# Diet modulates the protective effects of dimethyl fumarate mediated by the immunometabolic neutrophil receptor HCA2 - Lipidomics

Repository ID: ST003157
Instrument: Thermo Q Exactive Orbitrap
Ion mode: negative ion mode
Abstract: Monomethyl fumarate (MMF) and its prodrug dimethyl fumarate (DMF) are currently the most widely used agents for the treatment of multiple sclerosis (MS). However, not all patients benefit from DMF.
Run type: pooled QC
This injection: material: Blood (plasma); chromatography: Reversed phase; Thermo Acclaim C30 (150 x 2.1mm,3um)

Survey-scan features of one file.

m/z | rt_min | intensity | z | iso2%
606.416 | 4.89 | 2.0e5 | 1 | 9
734.426 | 4.89 | 3.9e4 | 1 | -
958.572 | 4.91 | 1.4e5 | 1 | 20
629.469 | 4.94 | 7.7e4 | - | -
440.082 | 4.94 | 3.9e4 | - | -
441.089 | 4.98 | 1.1e5 | - | -
603.392 | 4.98 | 5.0e4 | - | -
1314.719 | 5.00 | 3.8e5 | 1 | 30
987.621 | 5.00 | 1.9e5 | 1 | -
689.490 | 5.00 | 1.3e5 | - | -
648.426 | 5.00 | 1.0e5 | - | -
985.245 | 5.00 | 9.2e4 | - | -
523.263 | 5.03 | 5.5e5 | 1 | 48
1225.547 | 5.03 | 4.2e5 | 1 | -
873.230 | 5.03 | 3.9e5 | 1 | -
832.289 | 5.03 | 3.5e5 | 1 | -
465.277 | 5.03 | 3.4e5 | - | -
1009.205 | 5.03 | 2.5e5 | 1 | -
315.041 | 5.03 | 2.4e5 | - | -
465.332 | 5.03 | 2.3e5 | - | -
900.277 | 5.03 | 1.9e5 | - | -
595.263 | 5.03 | 1.9e5 | 1 | -
659.239 | 5.03 | 1.5e5 | - | -
968.264 | 5.03 | 1.4e5 | - | -
863.201 | 5.03 | 1.4e5 | - | -
795.214 | 5.03 | 1.4e5 | - | -
713.294 | 5.03 | 1.3e5 | - | -
663.250 | 5.03 | 1.3e5 | - | -
645.307 | 5.03 | 1.2e5 | - | -
781.281 | 5.03 | 1.2e5 | - | -
747.211 | 5.03 | 1.2e5 | - | -
751.270 | 5.03 | 1.1e5 | - | -
1215.521 | 5.03 | 1.1e5 | - | -
686.258 | 5.03 | 1.1e5 | - | -
887.246 | 5.03 | 1.1e5 | - | -
1036.252 | 5.03 | 1.1e5 | - | -
955.233 | 5.03 | 1.0e5 | - | -
487.379 | 5.03 | 9.9e4 | - | -
1077.193 | 5.03 | 9.8e4 | - | -
731.238 | 5.03 | 9.1e4 | - | -
344.005 | 5.03 | 6.6e4 | - | -
588.405 | 5.03 | 6.4e4 | - | -
931.618 | 5.06 | 6.2e5 | 1 | 27
1157.560 | 5.06 | 6.0e5 | 1 | 25
577.318 | 5.06 | 5.8e5 | 1 | -
805.242 | 5.06 | 4.6e5 | 1 | 15
491.320 | 5.06 | 3.4e5 | 1 | -
1441.892 | 5.06 | 3.1e5 | 1 | -
1293.535 | 5.06 | 2.1e5 | 1 | -
591.251 | 5.06 | 2.0e5 | - | -
1361.524 | 5.06 | 1.8e5 | 1 | -
593.479 | 5.06 | 1.7e5 | 1 | -
293.176 | 5.06 | 1.6e5 | - | -
727.226 | 5.06 | 1.5e5 | - | -
1079.544 | 5.06 | 1.4e5 | - | -
728.229 | 5.06 | 1.3e5 | 1 | -
425.364 | 5.06 | 1.2e5 | - | -
781.469 | 5.06 | 1.2e5 | - | -
799.225 | 5.06 | 1.1e5 | - | -
931.188 | 5.06 | 1.0e5 | - | -
1147.532 | 5.06 | 9.5e4 | - | -
1023.220 | 5.06 | 9.2e4 | - | -
473.364 | 5.06 | 9.2e4 | - | -
378.153 | 5.06 | 9.2e4 | - | -
665.356 | 5.06 | 8.9e4 | - | -
341.999 | 5.06 | 8.5e4 | - | -
754.245 | 5.06 | 8.1e4 | - | -
1104.238 | 5.06 | 8.0e4 | - | -
822.231 | 5.06 | 7.8e4 | - | -
849.269 | 5.06 | 7.7e4 | - | -
985.606 | 5.06 | 6.8e4 | - | -
999.176 | 5.06 | 6.6e4 | - | -
311.202 | 5.06 | 5.5e4 | - | -
941.218 | 5.08 | 2.8e5 | 1 | -
815.198 | 5.08 | 2.2e5 | - | -
611.235 | 5.08 | 1.5e5 | - | -
679.223 | 5.08 | 1.2e5 | - | -
951.174 | 5.08 | 1.1e5 | - | -
917.259 | 5.08 | 8.6e4 | - | -
683.282 | 5.08 | 6.2e4 | - | -
459.328 | 5.11 | 1.3e5 | - | -
819.258 | 5.11 | 1.1e5 | - | -
1145.182 | 5.11 | 6.2e4 | - | -
778.531 | 5.15 | 2.5e5 | - | -
752.515 | 5.17 | 3.0e5 | 1 | -
442.095 | 5.17 | 4.0e4 | - | -
677.489 | 5.22 | 6.9e4 | 1 | -
605.467 | 5.22 | 5.1e4 | - | -
665.489 | 5.22 | 4.2e4 | - | -
911.570 | 5.22 | 3.9e4 | - | -
862.607 | 5.22 | 3.7e4 | 1 | -
978.597 | 5.24 | 3.3e5 | 1 | 23
937.584 | 5.24 | 6.3e4 | 1 | -
1005.633 | 5.24 | 5.5e4 | 1 | -
550.352 | 5.24 | 4.9e4 | - | -
617.467 | 5.24 | 3.7e4 | - | -
670.903 | 5.24 | 3.7e4 | - | -
709.514 | 5.24 | 3.4e4 | - | -
983.589 | 5.24 | 3.4e4 | - | -
573.454 | 5.27 | 1.0e5 | - | -
509.331 | 5.27 | 8.7e4 | - | -
1029.595 | 5.27 | 4.4e4 | - | -
449.364 | 5.29 | 3.8e4 | - | -
609.475 | 5.29 | 3.6e4 | - | -
467.321 | 5.32 | 4.9e5 | 1 | 3
508.357 | 5.32 | 2.1e5 | 1 | -
566.364 | 5.32 | 7.3e4 | 1 | -
535.309 | 5.32 | 5.0e4 | 1 | -
552.299 | 5.32 | 3.4e4 | - | -
676.502 | 5.34 | 1.5e5 | 1 | -
722.506 | 5.34 | 1.3e5 | 1 | -
547.309 | 5.34 | 1.1e5 | 1 | -
564.299 | 5.34 | 6.3e4 | 1 | -
534.373 | 5.34 | 5.4e4 | 1 | -
724.875 | 5.34 | 5.2e4 | - | -
576.345 | 5.34 | 4.6e4 | 1 | -
610.411 | 5.34 | 3.6e4 | 1 | -
615.297 | 5.34 | 3.3e4 | - | -
472.348 | 5.37 | 4.2e4 | - | -
683.285 | 5.37 | 3.7e4 | - | -
751.272 | 5.37 | 3.5e4 | - | -
608.432 | 5.37 | 3.4e4 | 1 | -
492.347 | 5.39 | 1.2e5 | 1 | -
552.369 | 5.39 | 5.5e4 | - | -
548.410 | 5.39 | 4.0e4 | - | -
422.308 | 5.42 | 1.1e5 | 1 | -
522.394 | 5.42 | 1.1e5 | 1 | -
582.416 | 5.42 | 7.8e4 | 1 | -
509.332 | 5.44 | 1.1e5 | 1 | -
501.397 | 5.50 | 8.3e4 | 1 | -
463.323 | 5.50 | 4.9e4 | 1 | -
494.363 | 5.53 | 1.2e5 | 1 | -
480.311 | 5.53 | 4.1e4 | - | -
698.479 | 5.53 | 3.6e4 | 1 | -
660.508 | 5.56 | 5.1e4 | 1 | -
706.514 | 5.56 | 3.5e4 | 1 | -
803.200 | 5.58 | 4.2e4 | 1 | 49
427.323 | 5.58 | 3.7e4 | 1 | -
590.447 | 5.63 | 1.7e5 | - | -
1277.724 | 5.63 | 8.9e4 | 1 | 31
734.506 | 5.63 | 6.9e4 | 1 | -
673.394 | 5.70 | 3.4e5 | 1 | -
561.323 | 5.70 | 1.0e5 | - | -
741.382 | 5.70 | 9.6e4 | - | -
827.479 | 5.74 | 1.7e5 | - | -
809.369 | 5.74 | 1.2e5 | 1 | -
830.524 | 5.74 | 1.0e5 | - | -
459.328 | 5.74 | 1.0e5 | - | -
588.431 | 5.74 | 9.5e4 | - | -
1031.441 | 5.74 | 9.5e4 | - | -
1076.458 | 5.76 | 3.3e5 | 1 | -
759.491 | 5.76 | 2.2e5 | 1 | -
1212.432 | 5.76 | 1.8e5 | - | -
923.507 | 5.76 | 1.7e5 | - | -
848.535 | 5.76 | 1.2e5 | - | -
821.498 | 5.80 | 3.9e5 | 1 | -
803.533 | 5.80 | 3.5e5 | - | -
794.477 | 5.80 | 1.9e5 | - | -
1144.445 | 5.80 | 1.8e5 | 1 | -
342.000 | 5.80 | 9.6e4 | - | -
572.436 | 5.80 | 7.5e4 | - | -
591.450 | 5.80 | 5.2e4 | - | -
1008.469 | 5.82 | 5.7e5 | 1 | -
634.446 | 5.82 | 3.0e5 | - | -
588.898 | 5.82 | 2.3e5 | - | -
520.911 | 5.82 | 2.3e5 | - | -
283.264 | 5.82 | 1.7e5 | - | -
862.467 | 5.82 | 1.6e5 | - | -
293.176 | 5.82 | 1.6e5 | - | -
1109.692 | 5.82 | 1.6e5 | - | -
378.154 | 5.82 | 1.6e5 | - | -
895.467 | 5.82 | 1.4e5 | - | -
830.443 | 5.82 | 1.4e5 | - | -
534.926 | 5.82 | 1.1e5 | - | -
547.958 | 5.82 | 1.1e5 | - | -
963.454 | 5.82 | 1.0e5 | - | -
452.923 | 5.82 | 9.9e4 | - | -
602.915 | 5.82 | 9.8e4 | - | -
930.455 | 5.82 | 9.2e4 | - | -
300.005 | 5.82 | 9.0e4 | - | -
578.870 | 5.82 | 6.9e4 | - | -
497.139 | 5.82 | 4.7e4 | - | -
361.163 | 5.87 | 2.7e5 | - | -
383.190 | 5.87 | 2.0e5 | - | -
1065.431 | 5.87 | 1.2e5 | - | -
368.242 | 5.87 | 9.3e4 | - | -
717.520 | 5.91 | 3.6e5 | - | -
657.499 | 5.91 | 2.3e5 | - | -
650.441 | 5.91 | 1.7e5 | - | -
590.420 | 5.91 | 1.2e5 | 1 | -
1410.737 | 5.91 | 8.3e4 | 1 | -
785.508 | 5.91 | 7.1e4 | - | -
568.363 | 5.91 | 4.0e4 | - | -
780.548 | 5.94 | 7.5e4 | 1 | -
881.521 | 5.94 | 3.9e4 | - | -
624.426 | 5.96 | 3.6e5 | 1 | 8
564.405 | 5.96 | 2.9e5 | 1 | -
971.627 | 5.96 | 6.9e4 | 1 | -
865.505 | 5.96 | 5.3e4 | - | -
692.415 | 5.96 | 5.3e4 | - | -
